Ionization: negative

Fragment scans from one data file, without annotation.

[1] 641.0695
137.0241 <0.03>
151.0394 <0.03>
159.0456 <0.04>
161.0607 <0.03>
164.0119 <0.03>
179.0352 <0.03>
188.0469 <0.03>
203.0708 <0.07>
205.0503 <0.05>
245.0818 <0.14>
289.0716 <1.00>
289.1201 <0.03>
579.1503 <0.10>
603.1086 <0.03>
632.0624 <0.05>

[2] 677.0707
137.0241 <0.03>
151.0394 <0.03>
159.0456 <0.04>
161.0607 <0.03>
164.0119 <0.03>
179.0352 <0.03>
188.0469 <0.03>
203.0708 <0.07>
205.0503 <0.05>
245.0818 <0.14>
289.0716 <1.00>
289.1201 <0.03>
579.1503 <0.10>
603.1086 <0.03>
632.0624 <0.05>

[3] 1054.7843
145.9316 <0.49>
146.9375 <0.46>
154.9484 <0.20>
162.9841 <0.59>
170.9423 <0.42>
190.9299 <0.76>
197.9423 <0.44>
199.9376 <0.30>
232.9877 <0.70>
242.9464 <0.14>
250.9649 <0.76>
258.9134 <0.59>
306.9191 <0.16>
326.9035 <0.43>
394.8895 <0.60>
400.9088 <1.00>
672.8613 <0.56>

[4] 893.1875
137.0241 <0.03>
151.0394 <0.03>
159.0456 <0.04>
161.0607 <0.03>
164.0119 <0.03>
179.0352 <0.03>
188.0469 <0.03>
203.0708 <0.07>
205.0503 <0.05>
245.0818 <0.14>
289.0716 <1.00>
289.1201 <0.03>
579.1503 <0.10>
603.1086 <0.03>
632.0624 <0.05>

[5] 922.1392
137.0241 <0.03>
151.0394 <0.03>
159.0456 <0.04>
161.0607 <0.03>
164.0119 <0.03>
179.0352 <0.03>
188.0469 <0.03>
203.0708 <0.07>
205.0503 <0.05>
245.0818 <0.14>
289.0716 <1.00>
579.1503 <0.10>
603.1086 <0.03>
632.0624 <0.05>

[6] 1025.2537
123.0453 <0.02>
137.0245 <0.03>
151.0398 <0.02>
159.0452 <0.05>
161.0609 <0.02>
164.0114 <0.03>
179.0347 <0.03>
187.0400 <0.05>
188.0474 <0.03>
203.0710 <0.08>
205.0511 <0.05>
245.0817 <0.14>
289.0713 <1.00>
289.1198 <0.03>
579.1498 <0.12>
603.1088 <0.03>
632.0607 <0.05>

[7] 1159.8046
123.0453 <0.02>
137.0245 <0.03>
151.0398 <0.02>
159.0452 <0.05>
161.0609 <0.02>
164.0114 <0.03>
175.0399 <0.03>
179.0347 <0.03>
187.0400 <0.05>
188.0474 <0.03>
203.0710 <0.08>
205.0511 <0.05>
245.0817 <0.14>
289.0713 <1.00>
289.1198 <0.03>
579.1498 <0.12>
603.1088 <0.03>
632.0607 <0.05>

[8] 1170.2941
123.0453 <0.02>
137.0245 <0.03>
151.0398 <0.02>
159.0452 <0.05>
161.0609 <0.02>
164.0114 <0.03>
179.0347 <0.03>
187.0400 <0.05>
188.0474 <0.03>
203.0710 <0.08>
205.0511 <0.05>
245.0817 <0.14>
289.0713 <1.00>
289.1198 <0.03>
579.1498 <0.12>
603.1088 <0.03>
632.0607 <0.05>

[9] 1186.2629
123.0453 <0.02>
137.0245 <0.03>
151.0398 <0.02>
159.0452 <0.05>
161.0609 <0.02>
164.0114 <0.03>
175.0399 <0.03>
179.0347 <0.03>
187.0400 <0.05>
188.0474 <0.03>
203.0710 <0.08>
205.0511 <0.05>
245.0817 <0.14>
289.0713 <1.00>
289.1198 <0.03>
579.1498 <0.12>
603.1088 <0.03>
632.0607 <0.05>

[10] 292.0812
123.0453 <0.02>
137.0245 <0.03>
151.0398 <0.02>
159.0452 <0.03>
161.0609 <0.02>
164.0114 <0.03>
179.0347 <0.03>
187.0400 <0.05>
188.0474 <0.03>
203.0710 <0.08>
205.0511 <0.05>
245.0817 <0.13>
289.0713 <1.00>
289.1198 <0.03>

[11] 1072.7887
112.9861 <0.16>
180.9734 <0.27>
198.9374 <0.05>
206.9727 <0.08>
235.9265 <0.02>
248.9604 <1.00>
249.9651 <0.05>
316.9483 <0.57>
317.9507 <0.03>
334.9110 <0.04>
384.9360 <0.28>
400.9088 <0.02>
452.9227 <0.19>
520.9088 <0.13>
536.8831 <0.02>
588.9004 <0.07>
604.8698 <0.02>
724.8724 <0.03>
792.8591 <0.02>

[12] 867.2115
123.0453 <0.02>
137.0245 <0.03>
151.0398 <0.02>
159.0452 <0.05>
161.0609 <0.02>
164.0114 <0.03>
179.0347 <0.03>
187.0400 <0.05>
188.0474 <0.03>
203.0710 <0.08>
205.0511 <0.05>
245.0817 <0.14>
289.0713 <1.00>
289.1198 <0.03>
579.1498 <0.12>
603.1088 <0.03>
632.0607 <0.05>

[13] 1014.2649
125.0247 <0.02>
137.0246 <0.03>
151.0398 <0.03>
159.0454 <0.05>
161.0609 <0.03>
164.0112 <0.03>
175.0403 <0.03>
179.0343 <0.03>
187.0397 <0.05>
203.0710 <0.08>
205.0511 <0.05>
227.0717 <0.02>
245.0820 <0.15>
289.0713 <1.00>
579.1497 <0.11>
603.1132 <0.02>
632.0620 <0.05>
633.0670 <0.03>

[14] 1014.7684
125.0247 <0.02>
137.0246 <0.03>
151.0398 <0.03>
159.0454 <0.04>
161.0609 <0.03>
179.0343 <0.03>
187.0397 <0.05>
203.0710 <0.08>
205.0511 <0.05>
227.0717 <0.02>
245.0820 <0.15>
289.0713 <1.00>
289.1201 <0.03>
579.1497 <0.11>
603.1132 <0.02>
632.0620 <0.05>
633.0670 <0.03>

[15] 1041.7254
125.0247 <0.02>
137.0246 <0.03>
151.0398 <0.03>
159.0454 <0.05>
161.0609 <0.03>
164.0112 <0.03>
179.0343 <0.03>
187.0397 <0.05>
203.0710 <0.08>
205.0511 <0.05>
227.0717 <0.02>
245.0820 <0.15>
289.0713 <1.00>
289.1201 <0.03>
579.1497 <0.11>
603.1132 <0.03>
632.0620 <0.06>
633.0670 <0.04>

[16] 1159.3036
125.0247 <0.02>
137.0246 <0.03>
151.0398 <0.03>
159.0454 <0.05>
161.0609 <0.03>
164.0112 <0.03>
175.0403 <0.03>
179.0343 <0.03>
187.0397 <0.05>
203.0710 <0.08>
205.0511 <0.05>
227.0717 <0.02>
245.0820 <0.15>
289.0713 <1.00>
289.1201 <0.03>
579.1497 <0.11>
603.1132 <0.03>
632.0620 <0.06>
633.0670 <0.04>

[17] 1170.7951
125.0247 <0.02>
137.0246 <0.03>
151.0398 <0.03>
159.0454 <0.05>
161.0609 <0.03>
164.0112 <0.03>
175.0403 <0.03>
179.0343 <0.03>
187.0397 <0.05>
203.0710 <0.08>
205.0511 <0.05>
227.0717 <0.02>
245.0820 <0.15>
289.0713 <1.00>
289.1201 <0.03>
579.1497 <0.11>
603.1132 <0.02>
632.0620 <0.05>
633.0670 <0.03>

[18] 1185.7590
125.0247 <0.02>
137.0246 <0.03>
151.0398 <0.03>
159.0454 <0.05>
161.0609 <0.03>
164.0112 <0.03>
179.0343 <0.03>
187.0397 <0.05>
203.0710 <0.08>
205.0511 <0.05>
227.0717 <0.02>
245.0820 <0.15>
289.0713 <1.00>
289.1201 <0.03>
579.1497 <0.11>
603.1132 <0.03>
632.0620 <0.06>
633.0670 <0.04>

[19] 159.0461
108.0211 <0.04>
109.0294 <0.35>
121.0303 <0.35>
123.0451 <0.63>
124.0472 <0.05>
125.0247 <0.75>
126.0274 <0.03>
131.0514 <0.03>
133.0317 <0.07>
135.0450 <0.16>
137.0246 <0.95>
139.0376 <0.11>
143.0514 <0.06>
145.0286 <0.19>
146.0369 <0.38>
149.0252 <0.54>
149.0612 <0.05>
151.0398 <0.85>
156.0563 <0.04>
157.0666 <0.15>
159.0454 <1.00>

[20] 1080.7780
112.9861 <0.16>
180.9734 <0.27>
198.9374 <0.06>
206.9727 <0.08>
235.9265 <0.02>
248.9604 <1.00>
249.9651 <0.05>
316.9483 <0.57>
317.9507 <0.04>
332.9206 <0.02>
334.9110 <0.05>
384.9360 <0.28>
385.9392 <0.03>
400.9088 <0.03>
452.9227 <0.19>
453.9269 <0.03>
520.9088 <0.13>
588.9004 <0.09>
604.8698 <0.02>
656.8806 <0.04>
724.8724 <0.04>
792.8591 <0.03>

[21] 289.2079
121.0303 <0.08>
123.0451 <0.14>
125.0247 <0.16>
137.0246 <0.21>
146.0369 <0.08>
149.0252 <0.12>
151.0398 <0.18>
159.0454 <0.22>
161.0609 <0.22>
162.0330 <0.09>
164.0112 <0.10>
165.0198 <0.13>
173.0606 <0.08>
175.0403 <0.10>
175.0769 <0.09>
179.0343 <0.24>
187.0397 <0.32>
203.0710 <0.57>
205.0511 <0.35>
221.0811 <0.13>
227.0717 <0.13>
245.0820 <1.00>

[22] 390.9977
123.0459 <0.02>
125.0250 <0.02>
137.0243 <0.03>
151.0407 <0.03>
159.0453 <0.04>
161.0606 <0.02>
164.0113 <0.04>
165.0203 <0.02>
179.0348 <0.03>
187.0406 <0.05>
203.0715 <0.08>
205.0509 <0.05>
227.0722 <0.02>
245.0823 <0.15>
289.0718 <1.00>
289.1194 <0.03>
342.9931 <0.02>

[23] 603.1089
125.0247 <0.02>
137.0246 <0.03>
151.0398 <0.03>
159.0454 <0.05>
161.0609 <0.03>
164.0112 <0.03>
179.0343 <0.03>
187.0397 <0.05>
203.0710 <0.08>
205.0511 <0.05>
227.0717 <0.02>
245.0820 <0.15>
289.0713 <1.00>
289.1201 <0.03>
579.1497 <0.10>
603.1132 <0.03>

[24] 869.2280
125.0247 <0.02>
137.0246 <0.03>
151.0398 <0.03>
159.0454 <0.05>
161.0609 <0.03>
164.0112 <0.03>
179.0343 <0.03>
187.0397 <0.05>
203.0710 <0.08>
205.0511 <0.05>
227.0717 <0.02>
245.0820 <0.15>
289.0713 <1.00>
289.1201 <0.03>
579.1497 <0.11>
603.1132 <0.03>
632.0620 <0.06>
633.0670 <0.04>

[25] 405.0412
123.0450 <0.03>
125.0243 <0.02>
137.0251 <0.06>
149.0251 <0.03>
151.0402 <0.05>
159.0464 <0.07>
161.0612 <0.04>
164.0119 <0.03>
165.0193 <0.03>
175.0401 <0.02>
175.0770 <0.02>
179.0356 <0.04>
187.0408 <0.04>
188.0481 <0.04>
202.0640 <0.02>
203.0713 <0.13>
205.0514 <0.07>
221.0831 <0.03>
245.0824 <0.19>
289.0721 <1.00>
325.0476 <0.03>
342.9918 <0.05>

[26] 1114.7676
112.9861 <0.16>
180.9734 <0.27>
198.9374 <0.06>
206.9727 <0.08>
235.9265 <0.02>
248.9604 <1.00>
249.9651 <0.05>
316.9483 <0.57>
317.9507 <0.04>
332.9206 <0.02>
334.9110 <0.05>
384.9360 <0.28>
385.9392 <0.03>
400.9088 <0.03>
452.9227 <0.19>
453.9269 <0.03>
520.9088 <0.13>
588.9004 <0.09>
604.8698 <0.02>
656.8806 <0.04>
724.8724 <0.04>
792.8591 <0.03>

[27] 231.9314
190.9272 <0.49>
206.9743 <1.00>

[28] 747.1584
190.9298 <1.00>

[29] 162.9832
146.9381 <0.39>
162.9830 <1.00>

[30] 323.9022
146.9388 <0.25>
178.9766 <0.92>
190.9276 <1.00>

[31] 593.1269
190.9283 <1.00>

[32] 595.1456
289.0692 <0.62>
305.0679 <1.00>

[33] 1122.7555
112.9861 <0.16>
180.9734 <0.27>
198.9374 <0.05>
206.9727 <0.08>
235.9265 <0.02>
248.9604 <1.00>
249.9651 <0.05>
316.9483 <0.57>
317.9507 <0.03>
334.9110 <0.04>
384.9360 <0.28>
400.9088 <0.02>
452.9227 <0.19>
520.9088 <0.13>
536.8831 <0.02>
588.9004 <0.07>
604.8698 <0.02>
724.8724 <0.03>
792.8591 <0.02>

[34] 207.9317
190.9272 <1.00>

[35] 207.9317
180.9014 <0.77>
190.9300 <1.00>

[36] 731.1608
190.9274 <0.38>
206.9738 <1.00>

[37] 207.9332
190.9296 <1.00>

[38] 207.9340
190.9274 <1.00>

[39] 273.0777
134.8622 <0.53>
190.9273 <1.00>

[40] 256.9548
206.9771 <1.00>

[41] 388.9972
123.0458 <0.02>
125.0245 <0.02>
137.0253 <0.03>
151.0412 <0.03>
159.0457 <0.03>
161.0612 <0.03>
179.0354 <0.03>
187.0408 <0.05>
203.0717 <0.09>
205.0508 <0.04>
245.0825 <0.15>
289.0722 <1.00>
325.0482 <0.02>
342.9922 <0.02>

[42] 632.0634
123.0458 <0.02>
125.0245 <0.02>
137.0253 <0.04>
151.0412 <0.03>
159.0457 <0.04>
161.0612 <0.03>
164.0127 <0.04>
179.0354 <0.03>
187.0408 <0.05>
203.0717 <0.09>
205.0508 <0.05>
245.0825 <0.14>
289.0722 <1.00>
289.1199 <0.03>
325.0482 <0.02>
342.9922 <0.02>
579.1519 <0.07>
603.1117 <0.03>
632.0629 <0.02>

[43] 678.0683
137.0246 <0.02>
151.0409 <0.02>
159.0466 <0.04>
161.0614 <0.02>
164.0111 <0.03>
179.0354 <0.03>
187.0403 <0.05>
203.0712 <0.07>
205.0514 <0.04>
245.0822 <0.11>
289.0722 <1.00>
289.1206 <0.04>
579.1509 <0.10>
603.1099 <0.02>
632.0613 <0.05>

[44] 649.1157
123.0458 <0.02>
125.0245 <0.02>
137.0253 <0.04>
151.0412 <0.03>
159.0457 <0.04>
161.0612 <0.03>
164.0127 <0.04>
179.0354 <0.03>
187.0408 <0.05>
203.0717 <0.09>
205.0508 <0.05>
245.0825 <0.15>
289.0722 <1.00>
289.1199 <0.03>
325.0482 <0.02>
342.9922 <0.02>
579.1519 <0.07>
603.1117 <0.03>
632.0629 <0.05>

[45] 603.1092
123.0454 <0.03>
137.0249 <0.03>
151.0406 <0.03>
159.0454 <0.05>
161.0610 <0.03>
164.0127 <0.03>
179.0358 <0.03>
187.0406 <0.05>
203.0718 <0.09>
205.0512 <0.05>
245.0824 <0.14>
289.0723 <1.00>
289.1206 <0.04>
290.0761 <0.11>
579.1512 <0.12>
603.1099 <0.03>

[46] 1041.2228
137.0248 <0.02>
159.0453 <0.04>
161.0618 <0.02>
164.0125 <0.03>
179.0354 <0.03>
187.0405 <0.05>
188.0479 <0.02>
203.0717 <0.07>
205.0513 <0.05>
245.0825 <0.12>
289.0721 <1.00>
289.1206 <0.04>
290.0760 <0.11>
579.1514 <0.14>
603.1095 <0.02>
632.0629 <0.04>

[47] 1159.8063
137.0248 <0.02>
159.0453 <0.04>
161.0618 <0.02>
164.0125 <0.03>
175.0401 <0.02>
179.0354 <0.03>
187.0405 <0.05>
188.0479 <0.02>
203.0717 <0.07>
205.0513 <0.05>
245.0825 <0.12>
289.0721 <1.00>
289.1206 <0.04>
290.0760 <0.11>
579.1514 <0.14>
603.1095 <0.02>
632.0629 <0.04>

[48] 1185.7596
137.0248 <0.02>
159.0453 <0.04>
161.0618 <0.02>
164.0125 <0.03>
179.0354 <0.03>
187.0405 <0.05>
188.0479 <0.02>
203.0717 <0.07>
205.0513 <0.05>
245.0825 <0.12>
289.0721 <1.00>
289.1206 <0.04>
290.0760 <0.11>
579.1514 <0.14>
603.1095 <0.02>
632.0629 <0.04>

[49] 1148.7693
112.9861 <0.16>
180.9734 <0.27>
198.9374 <0.06>
206.9727 <0.08>
235.9265 <0.02>
248.9604 <1.00>
249.9651 <0.05>
316.9483 <0.57>
317.9507 <0.04>
332.9206 <0.02>
334.9110 <0.05>
384.9360 <0.28>
385.9392 <0.03>
400.9088 <0.03>
452.9227 <0.19>
453.9269 <0.03>
520.9088 <0.13>
588.9004 <0.09>
604.8698 <0.02>
656.8806 <0.04>
724.8724 <0.04>
792.8591 <0.03>

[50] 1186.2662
137.0248 <0.02>
159.0453 <0.04>
161.0618 <0.02>
164.0125 <0.03>
175.0401 <0.02>
179.0354 <0.03>
187.0405 <0.05>
188.0479 <0.02>
203.0717 <0.07>
205.0513 <0.05>
245.0825 <0.12>
289.0721 <1.00>
290.0760 <0.11>
579.1514 <0.14>
603.1095 <0.02>
632.0629 <0.04>

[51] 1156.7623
145.9316 <0.49>
146.9375 <0.46>
154.9484 <0.20>
162.9841 <0.59>
170.9423 <0.42>
190.9299 <0.76>
197.9423 <0.44>
199.9376 <0.30>
232.9877 <0.70>
242.9464 <0.14>
250.9649 <0.76>
258.9134 <0.59>
306.9191 <0.16>
326.9035 <0.43>
394.8895 <0.60>
400.9088 <1.00>
672.8613 <0.56>

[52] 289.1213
123.0458 <0.17>
125.0246 <0.14>
137.0248 <0.19>
151.0402 <0.17>
159.0453 <0.14>
160.0536 <0.08>
161.0618 <0.18>
164.0125 <0.10>
165.0186 <0.10>
173.0610 <0.08>
175.0401 <0.09>
175.0770 <0.08>
179.0354 <0.22>
187.0405 <0.18>
188.0479 <0.22>
203.0717 <0.58>
205.0513 <0.40>
221.0823 <0.11>
227.0712 <0.11>
245.0825 <1.00>
287.0566 <0.08>
289.1206 <0.34>

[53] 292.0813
137.0248 <0.02>
159.0453 <0.03>
161.0618 <0.02>
164.0125 <0.03>
179.0354 <0.03>
187.0405 <0.05>
188.0479 <0.02>
203.0717 <0.07>
205.0513 <0.05>
245.0825 <0.12>
289.0721 <1.00>
289.1206 <0.04>
290.0760 <0.11>

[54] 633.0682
137.0248 <0.03>
151.0402 <0.02>
159.0456 <0.04>
161.0608 <0.02>
164.0123 <0.03>
179.0352 <0.02>
187.0400 <0.04>
203.0714 <0.07>
205.0515 <0.04>
245.0824 <0.13>
289.0721 <1.00>
289.1206 <0.04>
579.1508 <0.12>
603.1088 <0.02>

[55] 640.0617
137.0248 <0.02>
159.0453 <0.04>
161.0618 <0.02>
164.0125 <0.03>
179.0354 <0.03>
187.0405 <0.05>
188.0479 <0.03>
203.0717 <0.07>
205.0513 <0.05>
245.0825 <0.12>
289.0721 <1.00>
289.1206 <0.04>
290.0760 <0.11>
579.1514 <0.14>
603.1095 <0.02>
632.0629 <0.04>

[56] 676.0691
137.0248 <0.03>
151.0402 <0.02>
159.0456 <0.04>
161.0608 <0.02>
164.0123 <0.03>
179.0352 <0.02>
187.0400 <0.04>
203.0714 <0.07>
205.0515 <0.04>
245.0824 <0.13>
289.0721 <1.00>
289.1206 <0.04>
579.1508 <0.12>
603.1088 <0.02>
632.0602 <0.04>

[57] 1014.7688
137.0249 <0.02>
159.0456 <0.04>
179.0356 <0.02>
187.0405 <0.04>
203.0717 <0.07>
205.0509 <0.04>
245.0825 <0.12>
289.0724 <1.00>
289.1211 <0.04>
579.1522 <0.12>
632.0638 <0.03>

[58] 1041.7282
137.0249 <0.02>
159.0456 <0.04>
179.0356 <0.02>
187.0405 <0.04>
203.0717 <0.07>
205.0509 <0.04>
245.0825 <0.12>
289.0724 <1.00>
289.1211 <0.04>
579.1522 <0.12>
632.0638 <0.03>

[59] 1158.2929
137.0249 <0.02>
159.0456 <0.04>
179.0356 <0.02>
187.0405 <0.04>
203.0717 <0.07>
205.0509 <0.04>
245.0825 <0.12>
289.0724 <1.00>
289.1211 <0.04>
579.1522 <0.12>
632.0638 <0.03>

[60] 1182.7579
112.9861 <0.16>
180.9734 <0.27>
198.9374 <0.06>
206.9727 <0.08>
235.9265 <0.02>
248.9604 <1.00>
249.9651 <0.05>
316.9483 <0.57>
317.9507 <0.04>
332.9206 <0.02>
334.9110 <0.05>
384.9360 <0.28>
385.9392 <0.03>
400.9088 <0.03>
452.9227 <0.19>
453.9269 <0.03>
520.9088 <0.13>
588.9004 <0.09>
604.8698 <0.02>
656.8806 <0.04>
724.8724 <0.04>
792.8591 <0.03>
